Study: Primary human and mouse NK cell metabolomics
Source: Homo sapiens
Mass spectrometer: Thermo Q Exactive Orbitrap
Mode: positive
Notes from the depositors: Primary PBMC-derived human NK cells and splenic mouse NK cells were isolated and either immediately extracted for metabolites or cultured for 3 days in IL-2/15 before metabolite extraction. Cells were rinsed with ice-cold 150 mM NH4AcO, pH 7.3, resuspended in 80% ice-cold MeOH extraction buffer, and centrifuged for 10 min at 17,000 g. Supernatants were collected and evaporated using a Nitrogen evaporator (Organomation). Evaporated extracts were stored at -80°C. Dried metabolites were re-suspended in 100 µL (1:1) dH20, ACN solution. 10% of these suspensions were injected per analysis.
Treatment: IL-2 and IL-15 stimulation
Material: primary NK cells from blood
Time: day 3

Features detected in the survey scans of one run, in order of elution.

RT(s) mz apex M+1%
1356 240.943 4.7e3 -
1356 378.901 4.1e3 -
1356 122.970 3.8e3 -
1356 215.973 3.2e3 -
1356 151.075 2.9e3 -
1359 139.029 4.3e3 -
1359 314.049 4.0e3 -
1362 101.025 5.9e3 -
1362 165.054 3.5e3 -
1366 100.025 3.7e4 -
1366 143.030 2.7e4 16
1366 195.974 5.2e3 -
1366 159.008 4.6e3 -
1369 141.051 2.2e4 -
1369 220.919 1.8e4 -
1369 154.948 1.3e4 -
1369 280.121 8.1e3 -
1369 236.897 6.7e3 -
1369 139.982 5.5e3 -
1369 356.005 4.2e3 -
1369 228.933 4.1e3 -
1369 184.888 4.0e3 -
1369 140.004 3.1e3 -
1373 194.940 4.9e3 -
1376 213.094 4.1e4 -
1376 275.090 1.1e4 -
1379 400.243 1.1e5 24
1379 283.165 5.9e4 -
1379 199.169 5.0e4 -
1379 203.106 4.5e4 -
1379 406.221 3.9e4 -
1379 335.196 3.5e4 -
1379 212.033 3.5e4 -
1379 432.237 3.3e4 -
1379 329.004 3.1e4 -
1379 267.171 3.0e4 -
1379 111.117 3.0e4 -
1379 370.232 2.1e4 -
1379 151.096 1.9e4 -
1379 336.179 1.8e4 -
1379 183.079 1.1e4 -
1379 335.157 1.1e4 -
1382 280.263 1.1e5 -
1382 227.211 1.1e5 -
1382 314.304 1.0e5 -
1382 256.227 1.0e5 -
1382 193.133 9.3e4 -
1382 313.273 9.1e4 -
1382 117.070 8.9e4 -
1382 107.086 8.4e4 -
1382 79.022 8.1e4 -
1382 227.164 8.0e4 -
1382 135.117 7.9e4 -
1382 254.211 7.8e4 -
1382 286.273 7.6e4 -
1382 222.148 7.4e4 -
1382 173.117 7.1e4 -
1382 279.158 7.0e4 -
1382 121.101 6.9e4 -
1382 212.164 6.7e4 -
1382 354.336 6.6e4 -
1382 147.117 6.4e4 -
1382 119.086 6.3e4 -
1382 340.320 6.0e4 -
1382 275.258 6.0e4 -
1382 258.242 5.5e4 -
1382 245.174 5.4e4 -
1382 197.153 5.4e4 -
1382 123.117 5.0e4 -
1382 198.149 5.0e4 -
1382 81.070 4.9e4 -
1382 125.096 4.8e4 -
1382 229.180 4.7e4 -
1382 137.096 4.7e4 -
1382 131.085 4.6e4 -
1382 133.101 4.6e4 -
1382 163.075 4.5e4 -
1382 177.127 4.5e4 -
1382 368.315 4.2e4 -
1382 233.189 4.1e4 -
1382 153.127 4.1e4 -
1382 242.175 4.1e4 -
1382 216.159 4.1e4 -
1382 111.081 4.1e4 -
1382 166.086 4.0e4 -
1382 153.091 3.9e4 -
1382 278.247 3.9e4 -
1382 297.159 3.8e4 -
1382 128.107 3.8e4 -
1382 272.258 3.8e4 -
1382 163.111 3.7e4 -
1382 135.080 3.7e4 -
1382 243.148 3.6e4 -
1382 197.128 3.6e4 -
1382 170.117 3.6e4 -
1382 151.148 3.6e4 -
1382 199.144 3.5e4 -
1382 278.211 3.5e4 -
1382 177.054 3.5e4 -
1382 165.127 3.4e4 -
1382 224.164 3.4e4 -
1382 190.050 3.3e4 -
1382 242.211 3.2e4 -
1382 183.138 3.2e4 -
1382 179.143 3.1e4 -
1382 237.184 3.1e4 -
1382 107.049 3.0e4 -
1382 151.112 2.9e4 -
1382 169.122 2.8e4 -
1382 107.070 2.7e4 -
1382 350.304 2.6e4 -
1382 97.101 2.5e4 -
1382 261.159 2.4e4 -
1382 137.132 2.3e4 -
1382 181.122 2.3e4 -
1382 127.112 2.2e4 -
1382 195.138 2.1e4 -
1382 167.106 2.1e4 -
1382 93.070 2.0e4 -
1382 152.107 2.0e4 -
1382 116.962 1.9e4 -
1382 161.132 1.9e4 -
1382 291.170 1.8e4 -
1382 186.149 1.8e4 -
1382 223.169 1.8e4 -
1382 165.164 1.5e4 -
1382 129.091 1.3e4 -
1382 251.200 1.3e4 -
1382 156.102 1.3e4 -
1382 126.055 1.3e4 -
1385 95.086 1.1e5 -
1385 254.247 1.0e5 -
1385 334.310 1.0e5 -
1385 228.232 1.0e5 -
1385 247.180 9.5e4 -
1385 84.584 9.4e4 -
1385 303.304 9.2e4 -
1385 158.154 8.8e4 -
1385 210.185 8.4e4 -
1385 308.294 8.2e4 -
1385 284.294 7.4e4 -
1385 118.065 7.3e4 -
1385 327.077 7.3e4 -
1385 240.232 7.3e4 -
1385 226.216 7.1e4 -
1385 212.200 6.8e4 -
1385 172.169 6.6e4 -
1385 268.263 6.6e4 -
1385 319.298 6.5e4 -
1385 170.154 6.2e4 -
1385 102.013 5.9e4 -
1385 156.138 5.5e4 -
1385 125.071 5.5e4 -
1385 184.169 5.3e4 -
1385 324.326 5.2e4 -
1385 293.283 5.2e4 -
1385 142.122 5.1e4 -
1385 355.367 4.9e4 -
1385 196.169 4.6e4 -
1385 296.295 4.5e4 -
1385 186.185 4.0e4 -
1385 249.196 3.8e4 -
1385 105.070 3.2e4 -
1385 209.060 3.0e4 -
1385 144.138 2.8e4 -
1385 374.902 2.4e4 -
1385 154.122 2.3e4 -
1385 182.117 2.3e4 -
1385 275.175 2.1e4 -
1385 225.184 2.0e4 -
1385 168.138 2.0e4 -
1385 83.085 1.9e4 -
1385 163.039 1.8e4 -
1385 352.920 1.8e4 -
1385 215.164 1.6e4 -
1385 166.122 1.6e4 -
1385 113.096 1.6e4 -
1385 171.101 1.4e4 -
1385 185.153 1.3e4 -
1385 222.076 1.3e4 -
1385 150.077 1.2e4 -
1385 158.117 1.2e4 -
1385 165.102 1.2e4 -
1385 391.283 1.2e4 -
1385 157.988 1.2e4 -
1388 295.070 7.4e4 -
1388 135.101 5.2e4 -
1388 122.096 3.7e4 -
1388 369.382 3.5e4 -
1388 169.133 2.1e4 -
1388 180.102 2.0e4 -
1388 131.962 1.6e4 -
1388 191.179 1.4e4 -
1388 178.122 1.3e4 -
1388 178.986 1.3e4 -
1388 239.148 1.2e4 -
1388 256.983 1.0e4 -
1388 242.158 7.7e3 -
1392 146.980 1.0e5 -
1392 680.478 9.9e4 49
1392 368.388 7.1e4 -
1392 121.966 3.1e4 -
1392 313.321 2.8e4 -
1392 103.956 2.4e4 -
1392 152.056 2.3e4 -
1392 123.964 1.8e4 -
1392 268.103 1.6e4 -
1392 398.878 1.5e4 -
1392 136.076 1.5e4 -
1392 122.060 1.2e4 -
1392 311.944 1.1e4 -
1395 143.039 1.0e5 -
1395 158.096 3.9e4 -
1395 274.273 3.6e4 -
1395 399.129 1.8e4 -
1395 179.990 1.7e4 -
1395 138.066 1.0e4 -
1395 197.017 7.2e3 -
1398 112.087 7.1e4 -
1398 246.242 4.3e4 -
1398 144.081 2.4e4 -
1398 218.211 2.0e4 -
1398 165.991 1.4e4 -
1398 257.967 1.3e4 -
1398 194.997 9.0e3 -
1398 662.499 8.1e3 -
1398 180.981 7.4e3 -
1398 221.017 5.8e3 -
1402 147.091 1.3e4 -
1402 174.001 8.0e3 -
1402 531.501 5.2e3 -
1402 169.002 4.9e3 -
1402 313.982 4.7e3 -
1405 647.457 1.2e4 54
1405 139.988 7.2e3 -
1405 173.957 5.7e3 -
1409 207.017 9.6e3 -
1409 264.159 4.4e3 -
1409 108.045 3.7e3 -
1412 147.076 2.9e4 -
1412 136.112 1.4e4 -
1412 200.968 6.1e3 -
1412 169.097 3.7e3 -
1415 313.284 1.0e4 -
1415 579.533 8.0e3 -
1415 148.060 7.2e3 -
1415 230.247 6.7e3 -
1415 271.117 4.7e3 -
1415 128.082 4.6e3 -
1415 137.025 4.2e3 -
1419 113.109 7.6e3 -
1419 290.268 4.5e3 -
1422 112.108 2.0e4 -
1422 614.570 8.5e3 -
1422 350.304 5.1e3 -
1422 138.091 4.7e3 -
1422 299.305 3.9e3 -
1425 619.526 6.6e3 -
1429 607.564 4.7e3 -
1429 158.117 4.6e3 -
1429 209.013 4.4e3 -
1429 155.081 4.3e3 -
1429 170.081 3.6e3 -
1429 225.184 3.4e3 -
1432 413.012 2.7e4 21
1432 85.051 5.4e3 -
1432 156.110 5.2e3 -
1432 446.999 4.5e3 -
1432 322.909 4.1e3 -
1432 409.143 3.7e3 -
1436 168.069 1.0e5 -
1436 79.022 6.7e4 -
1436 391.959 5.3e3 -
1436 416.015 5.2e3 -
1436 85.076 4.3e3 -
1439 642.601 5.3e3 -
1439 203.106 4.4e3 -
1439 647.557 4.1e3 -
1439 195.113 3.7e3 -
1443 240.170 4.9e3 -
1449 350.304 4.1e3 -
1453 185.117 4.8e3 -
1453 166.097 4.1e3 -
1453 101.071 4.0e3 -
1453 102.128 3.7e3 -
1456 180.174 4.2e3 -
1456 151.075 3.6e3 -
1456 366.300 3.2e3 -
1460 338.313 6.8e3 -
1460 98.984 4.1e3 -
1460 327.336 3.9e3 -
1460 253.216 3.6e3 -
1463 112.108 2.7e4 -
1463 423.182 3.9e3 -
1463 143.070 3.6e3 -
1466 387.161 6.8e3 -
1466 232.118 4.3e3 -
1466 97.076 3.9e3 -
1473 95.086 7.1e4 -
1473 79.022 6.6e4 -
1473 113.118 6.2e3 -
1473 149.096 4.8e3 -
1473 169.133 3.9e3 -
1473 187.096 3.8e3 -
1473 213.184 3.6e3 -
1477 127.123 5.1e3 -
1477 192.146 4.8e3 -
1480 431.339 6.6e3 -
1480 300.927 4.9e3 -
1480 250.999 4.7e3 -
1480 227.139 4.2e3 -
1483 112.099 3.5e3 -
1487 165.102 4.5e3 -
1487 71.085 3.7e3 -
1487 132.102 3.6e3 -
1487 218.110 3.5e3 -
1487 243.936 3.1e3 -
1487 108.045 3.0e3 -
1490 113.119 5.6e3 -
1490 391.960 4.2e3 -
1490 178.122 3.9e3 -
1490 140.985 3.0e3 -
1490 211.096 3.0e3 -
1493 168.138 4.9e3 -
1493 445.119 4.5e3 -
1493 299.305 4.4e3 -
1497 140.082 6.4e3 -
1497 251.200 5.0e3 -
1497 285.180 4.6e3 -
1497 322.909 4.1e3 -
1497 216.195 4.0e3 -
1497 137.071 3.9e3 -
1497 353.323 3.9e3 -
1497 150.091 3.6e3 -
1497 202.107 3.1e3 -
1500 212.086 1.7e4 -
1500 129.139 4.6e3 -
1500 169.097 4.3e3 -
1504 335.157 4.3e3 -
1504 312.316 3.7e3 -
1510 313.273 3.7e3 -
1514 95.086 7.3e4 -
1514 230.247 2.3e4 -
1514 101.071 5.5e3 -
1514 173.092 5.1e3 -
1517 304.299 6.6e3 -
1517 102.128 4.5e3 -
1517 319.504 4.4e3 -
1517 153.066 3.9e3 -
1520 151.075 4.1e3 -
1520 212.127 4.0e3 -
1524 83.086 4.4e3 -
1524 200.128 3.9e3 -
1524 253.179 3.8e3 -
1527 340.320 4.1e3 -
1527 225.184 4.0e3 -
1527 218.102 4.0e3 -
1527 152.107 3.9e3 -
1527 167.143 3.9e3 -
1530 79.022 6.6e4 -
1530 194.137 5.4e3 -
1530 357.111 3.8e3 -
1530 207.174 3.5e3 -
1534 141.113 9.3e3 -
1534 209.177 3.3e3 -
1537 170.081 4.7e3 -
1537 233.189 3.2e3 -
1540 202.216 1.2e4 -
1540 195.113 3.6e3 -
1540 354.269 3.3e3 -
1540 394.189 3.0e3 -
1544 112.108 2.8e4 -
1544 112.118 8.8e3 -
1544 113.119 5.9e3 -
1544 148.112 4.9e3 -
1547 83.086 6.2e3 -
1547 131.962 3.8e3 -
1550 218.110 4.1e3 -
1550 280.263 4.0e3 -
1550 171.101 4.0e3 -
1550 144.081 3.9e3 -
1550 97.076 3.8e3 -
1550 197.117 3.5e3 -
1550 105.034 3.4e3 -
1550 192.150 3.2e3 -
1553 98.072 7.8e3 -
1553 99.044 6.1e3 -
1553 182.117 4.7e3 -
1553 169.097 4.4e3 -
1553 168.076 3.5e3 -
1553 71.085 3.4e3 -
1557 113.109 1.6e4 -
1557 308.196 4.3e3 -
1557 196.097 4.1e3 -
1557 223.169 3.8e3 -
1560 280.121 3.9e3 -
1563 431.339 4.8e3 -
1567 108.045 4.2e3 -
1567 129.139 4.1e3 -
1567 122.081 3.7e3 -
